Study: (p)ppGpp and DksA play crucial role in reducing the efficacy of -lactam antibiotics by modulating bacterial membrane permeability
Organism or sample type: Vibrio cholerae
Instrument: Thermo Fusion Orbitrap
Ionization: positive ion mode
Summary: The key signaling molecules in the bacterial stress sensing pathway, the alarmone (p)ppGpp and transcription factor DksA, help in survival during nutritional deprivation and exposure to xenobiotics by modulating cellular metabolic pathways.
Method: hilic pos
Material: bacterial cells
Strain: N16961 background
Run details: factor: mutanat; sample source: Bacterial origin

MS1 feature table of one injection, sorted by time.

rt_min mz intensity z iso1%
2.37 246.7840 2.8e4 - -
2.37 394.6494 2.8e4 - -
2.37 412.6206 2.7e4 - -
2.37 680.4803 2.7e4 - -
2.37 244.7869 2.6e4 - -
2.37 264.7554 2.6e4 - -
2.37 470.5791 2.5e4 - -
2.37 486.5532 2.5e4 - -
2.37 468.5819 2.4e4 - -
2.37 484.5559 2.2e4 - -
2.37 96.9219 2.0e4 - -
2.37 125.0364 2.0e4 - -
2.37 119.0605 2.0e4 - -
2.37 408.6261 1.8e4 - -
2.37 392.6521 1.7e4 - -
2.37 340.6855 1.6e4 - -
2.37 544.5118 1.5e4 - -
2.37 560.4859 1.5e4 - -
2.37 542.5147 1.5e4 - -
2.37 195.1128 1.5e4 - -
2.37 469.3386 1.4e4 - -
2.37 452.6079 1.4e4 - -
2.37 414.6182 1.3e4 - -
2.37 361.7124 1.1e4 - -
2.37 679.5116 1.1e4 1 51
2.37 466.5847 1.1e4 - -
2.37 261.0371 1.0e4 - -
2.37 454.6053 1.0e4 - -
2.37 482.5586 9.9e3 - -
2.37 618.4443 9.1e3 - -
2.37 340.1636 8.6e3 - -
2.37 528.5376 8.4e3 - -
2.37 620.4417 8.1e3 - -
2.37 490.5479 7.8e3 - -
2.37 511.5749 7.6e3 - -
2.37 691.5102 7.4e3 - -
2.37 365.7074 7.3e3 - -
2.37 408.9025 6.6e3 - -
2.37 908.3839 6.3e3 - -
2.37 435.6451 6.1e3 - -
2.37 280.1625 5.9e3 - -
2.37 450.6107 5.8e3 - -
2.37 90.0551 5.6e3 - -
2.37 187.1264 5.6e3 - -
2.37 302.7456 5.3e3 - -
2.40 140.0020 4.3e4 - -
2.40 258.2791 2.3e4 - -
2.40 188.8252 2.0e4 - -
2.40 371.2654 1.4e4 - -
2.40 460.2694 1.3e4 - -
2.40 111.0554 1.3e4 - -
2.40 882.4996 1.1e4 - -
2.40 505.1836 1.1e4 - -
2.40 475.9539 1.1e4 - -
2.40 378.6754 9.9e3 - -
2.40 138.0550 9.2e3 - -
2.40 582.4226 9.2e3 - -
2.40 721.5069 8.8e3 - -
2.40 166.0723 7.9e3 - -
2.40 511.9309 7.3e3 - -
2.40 585.8633 6.7e3 - -
2.40 513.9279 6.2e3 - -
2.40 477.9515 5.3e3 - -
2.40 184.1809 5.1e3 - -
2.40 75.0999 5.0e3 - -
2.43 453.1675 6.7e4 1 25
2.43 181.0285 4.4e4 - -
2.43 218.1751 3.7e4 - -
2.43 214.2529 1.1e4 - -
2.43 847.5932 8.7e3 - -
2.43 422.0240 8.1e3 - -
2.43 368.2415 7.5e3 - -
2.43 587.8605 6.7e3 - -
2.43 410.8997 6.4e3 - -
2.43 526.3611 5.0e3 - -
2.46 437.9981 2.6e4 - -
2.46 285.2900 1.9e4 - -
2.46 248.2221 1.5e4 - -
2.46 252.1806 8.7e3 - -
2.46 346.3468 6.7e3 - -
2.46 507.2943 6.5e3 - -
2.49 170.0924 3.0e4 - -
2.49 320.9886 1.8e4 - -
2.49 306.8688 1.7e4 - -
2.49 158.0125 1.1e4 - -
2.49 416.9212 7.9e3 - -
2.49 497.5983 7.6e3 - -
2.49 452.3220 7.0e3 - -
2.49 685.2031 5.6e3 - -
2.52 196.9837 6.1e4 - -
2.52 295.0664 5.9e4 1 13
2.52 460.9026 2.6e4 - -
2.52 382.8227 2.3e4 - -
2.52 396.7995 2.2e4 - -
2.52 324.8640 1.8e4 - -
2.52 222.9769 1.6e4 - -
2.52 400.7941 1.5e4 - -
2.52 110.0350 1.3e4 - -
2.52 580.7602 1.3e4 - -
2.52 530.6878 1.3e4 - -
2.52 546.6616 1.2e4 - -
2.52 532.6851 9.6e3 - -
2.52 274.0813 8.2e3 - -
2.52 647.9696 7.5e3 - -
2.52 409.2212 7.1e3 - -
2.52 534.6823 6.0e3 - -
2.55 175.9988 5.6e4 - -
2.55 358.9627 4.5e4 - -
2.55 458.9054 3.5e4 - -
2.55 444.9287 2.3e4 - -
2.55 322.8670 2.1e4 - -
2.55 119.0353 1.7e4 - -
2.55 676.9645 1.5e4 - -
2.55 216.2322 1.5e4 - -
2.55 640.8691 1.4e4 - -
2.55 592.7938 1.4e4 - -
2.55 342.9887 1.2e4 - -
2.55 594.7912 1.1e4 - -
2.55 462.9000 1.1e4 - -
2.55 384.8200 1.0e4 - -
2.55 601.0356 9.8e3 - -
2.55 297.2400 9.7e3 - -
2.55 606.7708 8.9e3 - -
2.55 626.8923 7.4e3 - -
2.55 329.1727 6.3e3 - -
2.55 160.0248 6.2e3 - -
2.55 250.1300 6.1e3 - -
2.55 499.3380 6.0e3 - -
2.55 181.0096 6.0e3 - -
2.55 293.1748 5.9e3 - -
2.55 457.3273 5.7e3 - -
2.55 357.2401 5.5e3 - -
2.58 318.3156 4.6e4 - -
2.58 331.1253 3.9e4 - -
2.58 430.8979 2.8e4 1 16
2.58 442.9314 2.7e4 - -
2.58 380.8255 2.1e4 - -
2.58 166.9508 1.7e4 - -
2.58 642.8663 1.7e4 - -
2.58 674.9675 1.6e4 - -
2.58 590.7966 1.4e4 - -
2.58 173.0921 1.0e4 - -
2.58 578.7629 7.8e3 - -
2.58 407.0367 7.8e3 - -
2.58 312.0374 7.7e3 - -
2.58 205.0859 7.4e3 - -
2.58 528.6907 7.1e3 - -
2.61 175.0306 6.6e4 - -
2.61 175.0284 6.3e4 - -
2.61 174.9713 5.9e4 - -
2.61 136.9496 5.3e4 - -
2.61 137.1329 4.7e4 - -
2.61 177.0057 3.7e4 - -
2.61 303.3107 3.5e4 - -
2.61 327.1074 3.3e4 - -
2.64 398.7968 2.5e4 - -
2.64 608.7680 1.5e4 - -
2.64 165.0509 1.5e4 - -
2.64 394.9210 1.2e4 - -
2.64 227.1026 1.1e4 - -
2.64 402.0214 9.8e3 - -
2.64 548.6593 9.6e3 - -
2.64 357.9687 8.9e3 - -
2.64 644.8637 8.3e3 - -
2.64 250.9135 7.5e3 - -
2.64 134.0635 6.6e3 - -
2.64 499.5957 5.5e3 - -
2.64 286.8902 5.2e3 - -
2.67 272.1857 6.9e4 - -
2.67 340.9913 3.5e4 - -
2.67 427.0877 1.8e4 - -
2.67 348.0915 1.8e4 - -
2.67 290.2326 1.6e4 - -
2.67 212.2373 1.4e4 - -
2.67 439.9954 1.3e4 - -
2.67 414.9239 1.2e4 - -
2.67 280.0967 1.1e4 - -
2.67 500.1039 1.0e4 - -
2.67 114.0663 9.8e3 - -
2.67 504.8306 8.8e3 - -
2.67 396.9189 8.3e3 - -
2.67 177.9969 6.2e3 - -
2.67 658.9934 6.0e3 - -
2.67 107.0704 5.8e3 - -
2.67 200.0230 5.7e3 - -
2.67 314.2174 5.3e3 - -
2.70 332.2180 3.8e4 1 20
2.70 152.0567 3.5e4 - -
2.70 403.2551 1.8e4 - -
2.70 366.0636 1.5e4 - -
2.70 192.1594 1.3e4 - -
2.70 364.9817 1.2e4 - -
2.70 564.7864 8.9e3 - -
2.70 582.7575 8.9e3 - -
2.70 506.8277 8.6e3 - -
2.70 370.1741 6.8e3 - -
2.70 452.8799 6.5e3 - -
2.70 455.1655 5.8e3 - -
2.70 151.0965 5.6e3 - -
2.70 310.2225 5.6e3 - -
2.70 305.0144 5.1e3 - -
2.73 244.2636 5.1e4 1 17
2.73 164.0567 1.3e4 - -
2.73 331.2341 1.0e4 - -
2.73 792.5957 8.5e3 - -
2.73 495.6010 7.7e3 - -
2.73 654.6928 7.2e3 - -
2.73 566.7837 5.7e3 - -
2.75 312.3261 3.4e4 - -
2.75 311.1462 3.1e4 - -
2.75 290.2843 2.9e4 - -
2.75 412.3210 2.0e4 - -
2.75 273.1809 1.6e4 - -
2.75 311.1369 9.0e3 - -
2.75 204.0283 8.5e3 - -
2.75 267.1339 8.0e3 - -
2.78 269.1014 7.3e4 1 9
2.78 284.3312 4.6e4 1 18
2.78 266.0884 3.6e4 - -
2.78 275.0751 2.3e4 - -
2.78 450.1023 1.7e4 - -
2.78 326.1477 1.5e4 - -
2.78 293.1910 1.2e4 - -
2.78 284.0989 9.9e3 - -
2.78 329.0050 7.8e3 - -
2.78 306.2639 7.4e3 - -
2.78 169.1335 6.9e3 - -
2.78 310.3105 5.5e3 - -
2.78 81.0448 5.5e3 - -
2.81 166.0724 6.1e4 - -
2.81 221.1698 3.5e4 2 29
2.81 434.3127 2.4e4 - -
2.81 346.3105 2.3e4 - -
2.81 520.1900 2.2e4 - -
2.81 434.1283 1.1e4 - -
2.81 297.2173 7.3e3 - -
2.81 268.1578 7.0e3 - -
2.81 836.6456 6.2e3 - -
2.81 235.1189 5.7e3 - -
2.84 441.3323 4.7e4 1 28
2.84 318.2024 3.1e4 - -
2.84 253.0931 1.8e4 - -
2.84 412.1463 1.4e4 - -
2.84 276.2684 1.3e4 - -
2.84 796.7843 1.3e4 - -
2.84 840.6399 9.4e3 - -
2.84 821.7079 7.1e3 - -
2.84 801.7392 6.7e3 - -
2.84 777.8524 6.7e3 - -
2.84 100.0758 5.9e3 - -
2.84 227.1754 5.3e3 - -
2.87 499.8847 4.6e4 - -
2.87 627.1203 4.5e4 - -
2.87 409.9782 4.3e4 - -
2.87 501.8820 4.1e4 - -
2.87 483.9108 3.1e4 - -
2.87 665.0759 2.9e4 - -
2.87 168.0655 2.7e4 - -
2.87 575.8147 2.7e4 - -
2.87 320.1454 2.6e4 - -
2.87 485.9081 2.4e4 - -
2.87 144.0656 2.3e4 - -
2.87 573.8175 1.8e4 - -
2.87 452.9712 1.7e4 - -
2.87 559.8405 1.7e4 - -
2.87 411.9756 1.7e4 - -
2.87 566.1495 1.7e4 - -
2.87 649.7473 1.7e4 - -
2.87 503.8797 1.5e4 - -
2.87 577.8122 1.4e4 - -
2.87 651.7445 1.4e4 - -
2.87 633.7732 1.3e4 - -
2.87 723.6795 1.2e4 - -
2.87 707.7058 1.2e4 - -
2.87 464.1739 1.2e4 - -
2.87 817.7135 1.1e4 - -
2.87 631.7761 1.1e4 - -
2.87 725.6774 9.7e3 - -
2.87 709.7031 9.1e3 - -
2.87 561.8378 9.1e3 - -
2.87 794.7874 8.3e3 - -
2.87 397.1833 8.1e3 - -
2.87 857.5729 7.9e3 - -
2.87 335.1578 7.5e3 - -
2.87 467.9369 7.5e3 - -
2.87 781.6386 6.7e3 - -
2.87 349.1971 5.3e3 - -
2.90 557.8433 1.8e4 - -
2.90 414.2152 1.6e4 - -
2.90 526.9038 8.5e3 - -
2.90 377.2631 5.7e3 - -
2.93 387.1511 6.8e4 - -
2.93 189.0733 6.6e4 - -
2.93 162.0584 2.8e4 - -
2.93 126.0663 2.6e4 - -
2.93 328.2230 2.5e4 - -
2.93 294.1448 1.6e4 - -
2.93 302.2841 1.4e4 - -
2.93 819.7110 1.3e4 - -
2.93 318.1911 1.2e4 - -
2.93 838.6431 1.1e4 - -
2.93 859.5717 8.5e3 - -
2.93 861.5691 8.4e3 - -
2.93 79.9898 8.2e3 - -
2.93 439.6396 8.1e3 - -
2.93 378.6753 7.5e3 - -
2.93 880.5020 7.3e3 - -
2.93 845.5955 7.3e3 - -
2.93 284.2948 7.2e3 - -
2.93 863.5667 6.4e3 - -
2.93 423.6656 6.3e3 - -
2.93 167.0914 6.2e3 - -
2.93 878.5050 5.8e3 - -
2.93 800.7791 5.6e3 - -
2.93 862.5311 5.4e3 - -
2.93 153.1274 5.3e3 - -
2.96 346.2224 6.6e4 - -
2.96 127.0728 2.3e4 - -
2.96 171.0279 2.1e4 - -
2.96 363.7098 1.5e4 - -
2.96 272.1857 1.4e4 - -
2.96 336.0707 1.3e4 - -
2.96 798.7814 1.0e4 - -
2.96 155.0540 9.4e3 - -
2.96 546.5090 9.2e3 - -
2.96 437.6424 8.6e3 - -
2.96 775.8552 8.5e3 - -
2.96 421.6682 8.4e3 - -
2.96 815.7167 8.0e3 - -
2.96 345.7385 7.4e3 - -
2.96 248.0892 7.1e3 - -
2.96 365.7072 6.9e3 - -
2.96 824.6662 6.8e3 - -
2.96 866.5254 6.1e3 - -
2.96 220.9016 5.6e3 - -
2.96 151.0965 5.2e3 - -
2.99 237.1095 1.9e4 - -
2.99 386.2650 1.2e4 - -
2.99 324.1556 9.0e3 - -
3.02 304.1867 4.8e4 - -
3.02 187.9622 3.3e4 - -
3.02 385.3425 3.1e4 1 24
3.02 389.2396 2.7e4 - -
3.02 309.2467 5.1e3 - -
3.05 274.1761 3.2e4 - -
3.05 457.2480 2.9e4 - -
3.05 334.1974 2.5e4 - -
3.05 399.2604 2.2e4 - -
3.05 460.2769 2.0e4 - -
3.05 364.1867 1.8e4 - -
3.05 402.2339 1.8e4 - -
3.05 429.2709 1.4e4 - -
3.05 375.2240 1.3e4 - -
3.05 430.2661 1.1e4 - -
3.05 490.2864 1.1e4 - -
3.05 112.0375 9.7e3 - -
3.08 203.1391 7.4e4 - -
3.08 318.2792 7.3e4 - -
3.08 345.2133 6.5e4 - -
3.08 306.2558 6.4e4 - -
3.08 297.1212 6.3e4 - -
3.08 189.1234 5.9e4 - -
3.08 494.2281 5.6e4 - -
3.08 263.1390 5.2e4 - -
3.08 246.1449 5.1e4 - -
3.08 276.1554 4.2e4 - -
3.08 170.1037 3.9e4 - -
3.08 320.1816 3.7e4 - -
3.08 348.3262 3.6e4 - -
3.08 150.1125 3.4e4 - -
3.08 446.2607 3.4e4 - -
3.08 330.2024 2.9e4 - -
3.08 331.1977 2.9e4 - -
3.08 260.1605 2.8e4 - -
3.08 456.2817 2.8e4 - -
3.08 112.0650 2.3e4 - -
3.08 416.2506 2.2e4 - -
3.08 112.3665 2.2e4 - -
3.08 111.7362 2.2e4 - -
3.08 446.2386 1.7e4 - -
3.08 490.2648 1.6e4 - -
3.08 366.0830 1.6e4 - -
3.08 223.9819 1.6e4 - -
3.08 222.2112 1.6e4 - -
3.08 254.9669 1.6e4 - -
3.08 112.0614 1.6e4 - -
3.08 443.2866 1.6e4 - -
3.08 385.2447 1.4e4 - -
3.08 298.1148 1.4e4 - -
3.08 316.1868 1.3e4 - -
3.08 223.1345 1.3e4 - -
3.08 415.1015 1.3e4 - -
3.08 432.2457 1.2e4 - -
3.08 223.1248 7.4e3 - -
3.08 118.1227 5.6e3 - -
3.08 165.1135 5.1e3 - -
3.11 229.1547 6.4e4 - -
3.11 377.1456 5.0e4 1 26
3.11 95.0241 4.0e4 - -
3.11 242.2843 3.6e4 1 23
